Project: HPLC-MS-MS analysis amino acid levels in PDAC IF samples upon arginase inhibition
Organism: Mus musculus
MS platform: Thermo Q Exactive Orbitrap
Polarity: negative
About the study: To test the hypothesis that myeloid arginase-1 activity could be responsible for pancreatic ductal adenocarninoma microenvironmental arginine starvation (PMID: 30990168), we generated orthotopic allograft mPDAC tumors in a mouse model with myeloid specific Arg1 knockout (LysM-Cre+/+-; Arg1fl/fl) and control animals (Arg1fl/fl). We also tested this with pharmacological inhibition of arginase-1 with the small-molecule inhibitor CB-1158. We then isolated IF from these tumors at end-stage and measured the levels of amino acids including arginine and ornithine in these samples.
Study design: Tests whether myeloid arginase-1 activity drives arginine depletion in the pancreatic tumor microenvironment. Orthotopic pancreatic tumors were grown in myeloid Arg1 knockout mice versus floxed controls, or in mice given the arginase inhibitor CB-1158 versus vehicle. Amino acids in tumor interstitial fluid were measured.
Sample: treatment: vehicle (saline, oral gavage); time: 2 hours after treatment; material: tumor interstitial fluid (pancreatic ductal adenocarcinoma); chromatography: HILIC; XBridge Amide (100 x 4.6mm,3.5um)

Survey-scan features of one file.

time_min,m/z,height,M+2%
9.87,305.0823,6.0e4,-
9.89,304.9997,2.1e5,-
9.89,446.9821,1.9e5,-
9.89,140.6680,1.6e5,-
9.89,129.0059,1.2e5,-
9.89,181.0719,9.3e4,-
9.89,346.0192,9.2e4,-
9.89,343.0015,4.7e4,-
9.91,256.2364,2.4e5,-
9.91,381.0096,2.2e5,-
9.91,222.9293,1.6e5,-
9.91,140.6737,1.5e5,-
9.91,304.8777,1.3e5,-
9.91,239.0160,1.1e5,-
9.91,304.9628,1.0e5,-
9.91,260.9985,1.0e5,-
9.91,304.9897,7.5e4,-
9.91,95.0252,4.7e4,-
9.94,336.9712,1.2e5,-
9.94,140.0092,9.9e4,-
9.94,386.8198,7.5e4,-
9.94,253.2174,6.6e4,-
9.96,140.9990,6.8e5,-
9.96,140.2425,1.1e5,-
9.96,102.9567,5.9e4,-
10.01,418.3260,3.9e5,-
10.01,492.9907,2.0e5,-
10.01,141.3649,1.7e5,-
10.01,140.8935,1.6e5,-
10.01,143.0347,1.5e5,-
10.01,144.0667,1.1e5,-
10.01,116.0254,1.1e5,-
10.01,140.6110,9.5e4,-
10.01,139.6449,8.3e4,-
10.03,82.0035,3.0e5,-
10.03,223.1121,1.5e5,-
10.03,305.1703,1.3e5,-
10.03,141.3686,8.4e4,-
10.03,305.0846,6.9e4,-
10.05,223.3698,6.6e4,-
10.08,427.0191,6.7e5,-
10.08,410.9878,3.0e5,-
10.08,140.2407,3.0e5,-
10.08,389.2914,2.2e5,-
10.08,260.9756,1.0e5,-
10.08,326.0005,9.4e4,-
10.08,122.0229,7.5e4,-
10.08,296.9525,6.8e4,-
10.08,446.9648,6.6e4,-
10.10,223.1093,1.2e5,-
10.10,181.0717,8.4e4,-
10.10,121.0395,5.1e4,-
10.10,363.9853,4.9e4,-
10.12,141.0642,4.6e5,-
10.12,408.0037,7.2e4,-
10.12,127.0518,5.4e4,-
10.12,197.0933,4.7e4,-
10.15,141.0350,5.1e5,-
10.17,181.0094,3.6e5,-
10.17,178.9729,2.3e5,-
10.17,122.0248,6.1e4,-
10.19,99.0063,5.9e5,-
10.19,299.0063,2.2e5,-
10.19,304.0182,9.7e4,-
10.19,201.0202,7.1e4,-
10.22,265.0749,5.2e5,-
10.22,61.9883,5.0e5,-
10.22,143.9916,3.6e5,-
10.22,222.0150,2.8e5,-
10.22,141.8010,1.9e5,-
10.22,180.0380,1.4e5,-
10.22,278.9865,1.3e5,-
10.22,222.0301,9.9e4,-
10.22,301.0520,7.5e4,-
10.22,125.0435,7.4e4,-
10.22,303.0339,6.6e4,-
10.22,215.0148,6.6e4,-
10.22,267.0903,5.9e4,-
10.22,281.0520,5.8e4,-
10.22,137.0277,5.6e4,-
10.22,142.9959,5.1e4,-
10.22,171.0066,3.9e4,-
10.22,227.2018,3.8e4,-
10.24,120.0166,1.7e5,-
10.24,323.0449,1.1e5,-
10.24,165.0225,4.7e4,-
10.24,295.0856,3.1e4,-
10.26,157.1234,3.2e4,-
10.26,110.0724,3.1e4,-
10.26,76.9702,3.1e4,-
10.29,124.0076,7.5e4,-
10.29,123.0614,6.4e4,-
10.29,77.0287,6.0e4,-
10.29,113.0551,5.5e4,-
10.29,254.9612,5.4e4,-
10.29,141.8037,5.0e4,-
10.29,156.9842,4.8e4,-
10.29,108.0425,4.1e4,-
10.29,318.8584,3.1e4,-
10.29,346.0562,2.9e4,-
